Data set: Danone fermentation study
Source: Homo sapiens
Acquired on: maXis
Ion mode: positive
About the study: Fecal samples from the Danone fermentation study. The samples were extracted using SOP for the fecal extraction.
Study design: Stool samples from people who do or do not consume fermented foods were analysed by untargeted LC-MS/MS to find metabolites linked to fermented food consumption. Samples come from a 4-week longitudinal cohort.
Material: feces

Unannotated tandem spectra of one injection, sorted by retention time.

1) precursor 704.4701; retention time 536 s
strong (>30%): 704.4697
medium (5-30%): 226.9537 365.1314 430.9117 701.9890 702.4897
weak (<5%): 90.9757 158.9628 200.9513 235.1683 316.2485 660.4525 681.4793 682.9614

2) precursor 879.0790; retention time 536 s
strong (>30%): 844.5828 845.0851 845.5871
medium (5-30%): 843.5706 846.0944 846.5875
weak (<5%): 200.9541 216.9256 226.9487 835.5862 844.0926 844.4936 845.2267 847.0855

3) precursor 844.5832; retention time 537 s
strong (>30%): 844.5828
medium (5-30%): 842.6066
weak (<5%): 117.0910 389.2499 505.3361 563.3729 621.4138 679.4589 842.1055

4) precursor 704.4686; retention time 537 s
strong (>30%): 226.9495 704.4717
medium (5-30%): 99.0796 158.9641 430.9146 681.4710 701.9985 702.5038
weak (<5%): 200.9538 365.1285 498.9075 566.9029 682.4779 701.4712

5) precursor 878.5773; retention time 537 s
strong (>30%): 844.5822 845.0865 845.5905
medium (5-30%): 226.9486 844.0818 845.0129 846.0850 846.5865
weak (<5%): 101.0711 573.8541 843.5727 874.5603 875.1017 875.5812

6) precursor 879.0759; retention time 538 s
strong (>30%): 844.5858 845.0850 845.5856
medium (5-30%): 226.9500 843.5782 844.0705 845.0032 846.0877 846.5936
weak (<5%): 200.9514 844.4144 844.4769 844.9030 879.0714

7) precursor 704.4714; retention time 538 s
strong (>30%): 704.4705
medium (5-30%): 158.9657 206.1427 226.9515 362.9305 430.9089 566.8855 701.9384 701.9891 702.4873
weak (<5%): 177.1180 264.1895 679.7665 696.7936

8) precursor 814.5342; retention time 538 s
strong (>30%): 814.5370
medium (5-30%): 87.0450 226.9479 785.5051 791.5272 792.0324 792.5392 812.0553 812.5575
weak (<5%): 150.1275 184.8893 676.6857 786.0064 811.5635

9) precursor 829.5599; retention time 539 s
strong (>30%): 829.5599
medium (5-30%): 117.0913 175.1311 186.1237 215.1457 244.1678 273.1858 302.2050 331.2314 447.2940 563.3688 806.5560 807.0557 827.0966

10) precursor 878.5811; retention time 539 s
strong (>30%): 844.5833 845.0858 845.5893 846.0931
medium (5-30%): 226.9543 843.5737 844.0773 846.6095 874.1076 874.6061 875.1172
weak (<5%): 184.8908 310.9305 844.9937

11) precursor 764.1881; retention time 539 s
strong (>30%): 226.9526 764.1855
medium (5-30%): 157.1224 158.9661 343.0165 352.8044 362.9270 420.8969 438.2853 727.4443 744.4904 761.8752 762.5038 762.5514

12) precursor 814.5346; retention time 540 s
strong (>30%): 814.5347
medium (5-30%): 791.5342 812.0547 812.5566
weak (<5%): 87.0419 226.9499 259.1660 679.6058 763.0087 769.0347 785.5158 792.0291 792.5441 812.4756
